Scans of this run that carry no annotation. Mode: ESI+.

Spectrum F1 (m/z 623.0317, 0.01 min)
623.0316 100
540.0042 92
477.9861 33
558.0154 29
475.9895 20
393.9642 20
455.9839 17
413.9718 12
415.9670 12
331.9450 10

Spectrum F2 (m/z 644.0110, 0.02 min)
327.2193 100
325.2049 64
644.0124 59
339.1859 45
341.2011 34
328.2255 33
602.0252 17
326.2076 17
342.2042 17
343.2143 9

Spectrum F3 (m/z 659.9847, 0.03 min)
341.1991 100
339.1836 52
342.2054 36
343.2124 28
325.2064 22
355.1806 20
340.1856 18
357.1924 16
327.2198 15
353.1987 14

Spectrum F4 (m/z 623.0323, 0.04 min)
623.0320 100
540.0038 78
477.9855 31
558.0156 26
393.9641 18
475.9909 17
455.9835 16
413.9723 12
415.9670 11
331.9454 9

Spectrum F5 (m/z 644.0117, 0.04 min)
327.2217 100
644.0090 75
325.2046 71
341.1984 44
339.1859 39
328.2241 29
326.2076 21
602.0233 20
342.2052 11
343.2110 8

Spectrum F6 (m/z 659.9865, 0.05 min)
341.1992 100
339.1873 34
355.1830 25
343.2128 22
342.2047 19
340.1864 13
355.2166 12
325.2054 8
327.2231 7
357.1948 7

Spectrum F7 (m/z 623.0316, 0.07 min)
623.0313 100
540.0046 89
477.9859 35
558.0156 31
393.9647 22
455.9833 19
475.9909 18
415.9671 12
413.9714 11
331.9444 11

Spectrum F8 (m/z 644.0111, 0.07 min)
327.2212 100
644.0110 80
325.2049 64
339.1841 52
341.1977 41
328.2238 24
602.0242 22
326.2072 9
343.2181 8
342.2024 8

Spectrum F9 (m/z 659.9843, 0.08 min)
341.1982 100
339.1855 57
355.1818 28
343.2143 23
342.2037 21
340.1911 17
355.2132 17
327.2163 15
357.1957 10
325.2022 9

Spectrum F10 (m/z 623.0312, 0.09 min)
623.0315 100
540.0046 90
477.9857 32
558.0153 28
475.9897 19
393.9645 19
455.9836 18
413.9716 11
415.9676 11
541.0072 10

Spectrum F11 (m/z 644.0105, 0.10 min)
327.2212 100
325.2052 70
644.0109 52
339.1855 47
341.2006 45
602.0217 28
328.2202 21
340.1869 19
326.2072 16
342.2057 9

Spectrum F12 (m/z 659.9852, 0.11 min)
341.1986 100
355.1775 41
339.1877 36
342.2011 27
343.2160 16
340.1880 15
327.2203 14
355.2155 14
357.1953 12
356.1834 12

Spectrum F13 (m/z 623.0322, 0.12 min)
623.0314 100
540.0035 83
477.9855 29
558.0151 26
393.9641 17
475.9900 16
455.9828 15
413.9719 11
415.9678 11
331.9442 9

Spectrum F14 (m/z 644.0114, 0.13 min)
327.2197 100
325.2038 79
341.1996 62
644.0115 55
339.1820 49
602.0215 33
326.2079 27
328.2214 26
340.1889 18
342.2040 14

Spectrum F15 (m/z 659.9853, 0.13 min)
341.1996 100
339.1843 54
342.2019 40
355.1778 37
343.2173 25
340.1888 23
327.2218 22
355.2174 16
325.2027 13
344.2194 10

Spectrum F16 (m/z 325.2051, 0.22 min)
218.9675 100
182.9447 44
200.9559 38
190.9702 29
226.0466 24
220.9669 23
254.0391 18
202.9564 14
154.9479 14
258.9521 13

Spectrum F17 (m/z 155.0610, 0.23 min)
109.0509 100
110.0586 61
155.0612 45
95.0337 22
137.0489 10
111.0645 8
68.0190 4

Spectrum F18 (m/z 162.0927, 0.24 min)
162.0927 100
160.0771 40
102.0655 32
116.0833 25
103.0131 17
114.0667 16
85.0000 12
115.0705 4
88.0482 3
98.0699 3

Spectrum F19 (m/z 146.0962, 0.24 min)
146.0964 100
144.0802 81
128.0476 19
102.0656 14
87.0156 13
114.0317 4
98.0686 4
82.0376 3
84.0530 3
101.0200 3

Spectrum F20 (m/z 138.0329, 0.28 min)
138.0328 100
94.0382 58
92.0225 33
78.0047 23
93.0295 15
96.0178 14
110.0348 11
79.0125 8
65.0079 5
95.0415 4

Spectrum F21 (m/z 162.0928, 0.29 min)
162.0922 100
160.0782 53
102.0654 35
116.0824 32
101.0339 30
114.0668 26
85.0000 20
86.0304 16
102.0376 14
119.8962 12

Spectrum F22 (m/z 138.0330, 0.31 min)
138.0330 100
94.0378 56
92.0224 43
78.0049 18
110.0353 17
93.0295 17
96.0177 16
79.0122 14
95.0410 6
125.0246 4

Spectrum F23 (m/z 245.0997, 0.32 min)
186.0822 100
245.0995 43
137.0487 32
184.0662 27
230.0739 23
214.1643 22
151.0641 16
212.1501 15
209.0755 11
85.0018 11

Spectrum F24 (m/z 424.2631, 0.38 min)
424.2645 100
422.2469 33
149.0750 12
151.0547 12
135.0589 10
161.0752 10
123.0563 9
392.2341 9
177.0713 8
422.2852 8

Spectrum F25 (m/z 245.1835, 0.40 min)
186.0832 100
137.0488 33
150.0579 29
230.0743 26
184.0666 25
114.1038 23
168.1190 12
168.0687 12
209.0766 11
210.1438 11

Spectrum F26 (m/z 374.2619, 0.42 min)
161.0756 100
58.0351 72
165.0708 71
131.0643 58
355.1770 50
171.0977 48
119.0613 47
147.0604 46
143.0615 44
117.0459 43

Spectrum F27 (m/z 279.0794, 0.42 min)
124.0633 100
108.0189 57
204.0274 57
155.9909 49
186.0154 40
92.0219 27
213.0985 20
279.0786 14
122.0477 9
125.0662 7

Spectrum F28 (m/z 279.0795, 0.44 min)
124.0635 100
108.0191 69
204.0277 51
155.9911 50
186.0153 36
92.0223 36
213.0981 21
279.0796 13
122.0483 9
125.0658 7

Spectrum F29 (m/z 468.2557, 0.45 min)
422.2480 100
390.2214 70
362.2259 35
423.2521 34
391.2238 16
348.2096 12
363.2304 11
330.1972 10
407.2224 9
404.2370 8

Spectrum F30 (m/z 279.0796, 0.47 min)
124.0633 100
108.0189 71
155.9908 61
204.0270 58
92.0224 35
186.0159 31
213.0980 19
122.0476 11
279.0788 11
95.0325 7

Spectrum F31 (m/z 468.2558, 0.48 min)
422.2491 100
390.2211 64
362.2263 43
423.2513 32
391.2249 15
466.2754 14
348.2097 14
407.2250 11
363.2295 9
207.1109 8

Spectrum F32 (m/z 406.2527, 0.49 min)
406.2519 100
404.2383 59
161.0762 49
157.0824 37
374.2230 36
389.1909 33
169.0822 29
390.2583 29
189.0735 27
135.0564 26

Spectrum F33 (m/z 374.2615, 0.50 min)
374.2613 100
157.0833 22
161.0765 22
355.1837 22
105.0439 20
175.0928 18
145.0797 16
147.0588 15
143.0645 15
153.0673 15

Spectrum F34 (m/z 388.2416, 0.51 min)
388.2416 100
105.0435 44
153.0705 40
133.0772 35
372.2437 35
371.2026 34
147.0593 31
131.0635 30
143.0624 28
343.1450 27

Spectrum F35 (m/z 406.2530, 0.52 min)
406.2499 100
161.0764 81
404.2349 73
165.0720 72
147.0570 48
135.0593 41
388.2441 39
149.0753 37
109.0390 34
189.0749 34

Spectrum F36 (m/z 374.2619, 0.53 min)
374.2617 100
359.1771 16
153.0695 14
311.1925 12
185.0788 10
356.2479 10
145.0787 9
372.2081 9
91.0287 9
161.0757 9

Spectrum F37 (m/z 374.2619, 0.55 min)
374.2614 100
153.0708 29
356.2541 21
359.1732 21
187.0963 17
119.0618 17
143.0644 16
173.0776 15
159.0616 14
131.0635 13

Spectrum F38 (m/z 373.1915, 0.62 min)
373.1918 100
371.1766 31
355.1810 14
159.0965 9
145.0771 7
356.2476 7
119.0616 7
135.0566 6
247.9196 6
149.0783 6

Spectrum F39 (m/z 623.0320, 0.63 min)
623.0320 100
540.0045 85
477.9861 32
558.0163 29
393.9647 19
475.9904 19
455.9830 17
413.9713 13
415.9673 12
541.0062 10

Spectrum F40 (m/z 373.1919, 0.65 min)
373.1910 100
371.1774 30
247.9218 10
143.0629 10
355.1790 9
159.0977 8
289.1283 8
189.0731 8
119.0611 7
145.0791 7

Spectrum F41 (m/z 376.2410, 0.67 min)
376.2408 100
317.1269 42
161.0755 35
145.0791 34
133.0785 33
177.0721 31
107.0593 28
119.0617 28
131.0625 27
143.0639 27

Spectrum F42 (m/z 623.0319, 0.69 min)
623.0313 100
540.0043 80
477.9854 29
558.0152 26
475.9899 19
393.9644 19
455.9832 17
413.9717 12
415.9665 12
541.0084 9

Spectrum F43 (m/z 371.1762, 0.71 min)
371.1737 100
145.0814 14
151.0552 13
317.1286 12
355.1822 12
123.0560 11
107.0612 10
275.1155 8
119.0617 8
247.9208 8

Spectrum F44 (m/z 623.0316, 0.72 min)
623.0316 100
540.0038 85
477.9859 33
558.0155 28
393.9647 20
475.9916 20
455.9828 19
415.9674 13
413.9723 13
541.0081 10

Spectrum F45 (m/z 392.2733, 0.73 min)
390.1862 100
392.2736 90
390.2581 82
147.0581 78
133.0787 71
105.0457 69
161.0758 66
145.0771 66
143.0633 60
121.0788 55

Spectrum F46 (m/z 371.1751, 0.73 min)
371.1747 100
275.1129 17
289.1347 15
107.0599 14
369.1973 13
369.1610 13
123.0555 12
143.0614 11
151.0527 11
355.1828 11

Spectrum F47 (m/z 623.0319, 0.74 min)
623.0322 100
540.0046 80
477.9861 29
558.0164 26
475.9896 19
393.9646 18
455.9834 16
413.9709 12
415.9675 11
331.9445 10

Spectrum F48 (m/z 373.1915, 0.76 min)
373.1913 100
371.1746 40
317.1271 25
289.1276 13
275.1146 12
161.0759 10
145.0778 7
357.1598 7
183.0983 7
355.1787 6

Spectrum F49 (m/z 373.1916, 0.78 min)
373.1906 100
317.1267 35
371.1739 26
355.1784 8
133.0773 6
357.1586 6
355.9470 6
318.1318 5
145.0792 5
229.9049 5

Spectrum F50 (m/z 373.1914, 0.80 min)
373.1899 100
371.1761 47
317.1255 35
119.0620 9
145.0801 9
247.9196 8
105.0458 7
329.1638 6
318.1302 6
121.0773 6

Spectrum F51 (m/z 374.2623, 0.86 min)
374.2611 100
145.0791 68
372.1760 55
157.0804 53
131.0654 51
119.0611 37
149.0742 37
169.0820 32
147.0607 31
143.0655 30

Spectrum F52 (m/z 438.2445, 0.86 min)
276.1477 100
360.2092 25
277.1515 20
207.1095 11
358.2300 10
206.1009 6
361.2119 6
346.2296 5
392.2352 5
374.2247 5

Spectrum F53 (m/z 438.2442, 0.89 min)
276.1480 100
360.2105 23
277.1516 16
358.2294 16
207.1085 13
206.1029 12
346.2312 7
392.2351 7
361.2126 6
375.2343 5

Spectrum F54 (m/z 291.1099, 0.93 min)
291.1107 100
119.0605 18
131.0611 14
145.0770 12
107.0589 10
105.0445 9
141.9720 9
149.0746 8
161.0743 8
197.1204 8

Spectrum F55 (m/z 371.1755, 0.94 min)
371.1761 100
247.9176 10
297.9809 7
369.1613 7
159.0987 7
100.9445 6
341.1607 6
145.0779 6
107.0606 6
355.1823 6

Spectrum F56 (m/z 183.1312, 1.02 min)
72.0510 100
97.9426 28
176.9638 19
84.9303 15
158.9492 12
113.9392 9
115.9564 7
102.9446 6
72.9073 5
166.0548 4

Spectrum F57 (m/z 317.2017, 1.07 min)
119.0607 100
133.0782 65
105.0436 64
159.0974 62
143.0627 54
145.0797 53
107.0596 51
93.0431 51
157.0812 50
161.0763 49

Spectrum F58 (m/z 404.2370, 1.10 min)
358.2292 100
359.2343 16
206.1004 7
207.1075 7
192.0847 6
193.0932 5
119.0608 5
177.0721 5
402.2209 5
330.2356 5

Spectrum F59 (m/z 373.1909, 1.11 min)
373.1908 100
371.1741 47
105.0437 8
143.0628 6
355.1857 6
311.9334 6
159.0962 6
157.0816 5
171.0966 5
183.1007 5

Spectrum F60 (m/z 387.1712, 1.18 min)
387.1703 100
341.1271 35
355.1424 34
343.1449 31
313.1310 24
341.1638 23
371.1770 16
369.1644 15
189.0344 13
165.0709 12

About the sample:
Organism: Sarcophyton glaucum
Instrument: maXis
Extract: dichloromethane-methanol (1:1)
Setting: marine, 5-30 m depth
Material: soft coral, dried
Method: C18 reverse phase, ESI positive, maXis
Data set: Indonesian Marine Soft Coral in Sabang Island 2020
